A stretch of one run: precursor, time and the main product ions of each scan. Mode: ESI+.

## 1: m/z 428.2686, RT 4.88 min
147.1191	3
199.1490	4
213.1624	3
245.1531	4
337.2529	4
355.2633	100
356.2667	28
357.2695	4
373.2761	4
411.2212	5

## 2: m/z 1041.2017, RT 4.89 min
355.2632	33
373.2744	68
623.9105	15
632.4121	100
632.9138	88
633.4174	31
817.5854	26
818.5845	19
855.5299	58
856.5400	34

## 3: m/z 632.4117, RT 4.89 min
337.2533	6
355.2633	100
356.2656	24
373.2750	20
431.2764	20
432.2815	6
447.2417	18
465.2533	24
466.2572	6
483.2597	7

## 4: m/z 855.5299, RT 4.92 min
431.2780	9
432.2816	6
447.2436	34
448.2582	10
453.2577	22
465.2545	82
466.2547	21
467.2548	10
483.2711	12
855.5276	100

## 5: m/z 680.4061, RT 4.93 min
355.2643	100
356.2681	29
373.2785	33
374.2765	8
428.7657	7
437.2762	8
465.2494	14
632.4119	8
632.9121	14
633.4082	11

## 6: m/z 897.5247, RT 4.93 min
80.9488	8
431.2767	18
433.2867	8
453.2577	25
454.2630	8
489.2352	100
490.2369	30
491.2360	30
492.2380	10
861.5330	7

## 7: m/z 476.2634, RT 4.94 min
231.1494	8
355.2624	100
356.2651	29
429.2368	13
432.2805	9
447.2437	43
448.2429	20
456.2487	9
456.7375	9
465.2481	57

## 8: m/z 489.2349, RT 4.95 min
429.2326	31
431.2726	39
447.2434	56
447.7485	16
448.2530	17
453.2579	37
454.2661	26
456.2458	17
465.2513	100
483.2657	21

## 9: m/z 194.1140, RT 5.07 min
89.0398	11
103.0530	10
107.0488	49
135.0445	100
136.0492	16
152.0181	8
154.9422	9
170.9594	9
180.9664	11
192.1757	9

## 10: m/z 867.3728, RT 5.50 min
413.2140	3
453.1660	100
454.1696	34
455.1644	14

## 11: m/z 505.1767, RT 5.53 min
119.0889	8
130.9330	12
138.9075	10
236.9226	14
345.0161	9
372.8357	11
436.4485	9
437.1964	100
438.2009	12
461.7883	11

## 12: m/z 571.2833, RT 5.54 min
267.1149	14
277.1201	14
288.8568	13
302.8940	14
304.8699	13
400.0963	12
407.9281	12
437.1891	100
438.2010	92
439.1989	16

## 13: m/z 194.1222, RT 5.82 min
94.0302	7
98.0515	9
100.0773	9
107.0505	98
134.0352	9
134.1028	9
135.0432	100
135.0901	12
137.0400	9
139.0183	9

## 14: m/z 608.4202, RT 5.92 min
339.2675	5
357.2797	100
358.2838	27
403.2674	4
431.2453	16
432.2505	5
449.2579	25
450.2606	6
467.2704	14
468.2708	5

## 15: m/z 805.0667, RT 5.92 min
357.2794	4
415.2820	100
416.2858	21
433.2928	17
434.2967	3
608.4198	3

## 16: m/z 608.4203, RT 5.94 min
221.1558	5
275.2023	4
357.2799	100
358.2829	32
359.2794	4
403.2643	5
431.2494	14
449.2568	25
450.2627	7
467.2661	13

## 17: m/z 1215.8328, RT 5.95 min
431.2609	4
437.2664	11
823.5410	100
824.5440	50
825.5501	11
829.5584	19
830.5591	7

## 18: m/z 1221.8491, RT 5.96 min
437.2649	59
438.2685	17
823.5420	7
824.5423	19
825.5432	21
826.5526	5
829.5569	100
830.5594	50
831.5656	13
832.5587	4

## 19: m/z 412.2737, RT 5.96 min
95.0866	8
121.1052	8
161.1317	14
195.1360	7
247.1689	7
275.1964	10
289.2202	9
301.2189	8
357.2793	100
358.2838	17

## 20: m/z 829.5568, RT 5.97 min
415.2830	8
437.1928	47
437.2624	100
438.1983	10
438.2731	21
439.2721	7
455.2661	6
775.5404	8
825.5349	5
829.5627	42

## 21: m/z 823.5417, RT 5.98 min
357.2838	7
431.2588	14
437.2038	5
437.2591	8
449.2690	5
467.2682	5
627.3854	8
627.4255	7
627.8911	6
823.5398	100

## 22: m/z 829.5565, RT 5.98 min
415.2842	9
416.2925	3
437.1931	15
437.2650	100
438.1978	9
438.2741	21
455.2822	3
637.4044	3
757.5203	4
829.5579	8

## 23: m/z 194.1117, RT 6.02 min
84.9365	3
97.0064	5
107.0492	55
108.0536	11
135.0433	100
136.0504	4
136.9287	7
149.1102	4
176.0718	5

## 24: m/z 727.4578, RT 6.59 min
90.9772	10
132.9966	8
224.9357	8
252.8704	8
320.8724	13
322.8636	10
388.8513	18
463.2646	8
585.1974	8
727.4636	100

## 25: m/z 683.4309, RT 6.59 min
200.9510	18
263.0563	9
341.1587	7
345.2498	10
355.1283	6
360.0291	7
377.2601	8
393.2344	5
544.0686	6
683.4333	100

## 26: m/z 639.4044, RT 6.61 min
193.1074	6
226.9527	6
250.1896	5
301.1451	5
301.2207	5
345.2477	5
347.1705	5
404.9251	4
492.3017	6
639.4057	100

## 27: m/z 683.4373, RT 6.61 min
158.9665	10
223.0686	6
226.9489	6
285.0748	5
315.1766	6
346.7939	8
426.9615	6
498.4614	6
547.3290	7
683.4343	100

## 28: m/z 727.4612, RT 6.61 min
104.1083	8
196.0112	7
200.9497	7
216.9469	8
303.1683	13
336.9232	9
416.9273	7
488.9020	9
724.5229	9
727.4595	100

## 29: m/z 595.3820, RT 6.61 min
125.0617	8
151.0725	7
171.0642	8
184.8887	15
200.9492	21
252.8811	8
312.3259	12
320.8602	10
509.2713	10
595.3804	100

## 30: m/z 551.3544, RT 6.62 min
184.8920	5
268.3017	6
311.3030	6
344.2112	5
352.9729	5
509.2514	6
538.8787	7
549.1077	5
549.2855	6
551.3570	100

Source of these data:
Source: Sutterella wadsworthensis
Instrument: maXis
Medium: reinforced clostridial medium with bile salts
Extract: methanol
Strain: Sutterella wadsworthensis HGA0223
Time: 72 h anaerobic incubation
Method: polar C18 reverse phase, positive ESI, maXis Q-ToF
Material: bacterial culture
Study: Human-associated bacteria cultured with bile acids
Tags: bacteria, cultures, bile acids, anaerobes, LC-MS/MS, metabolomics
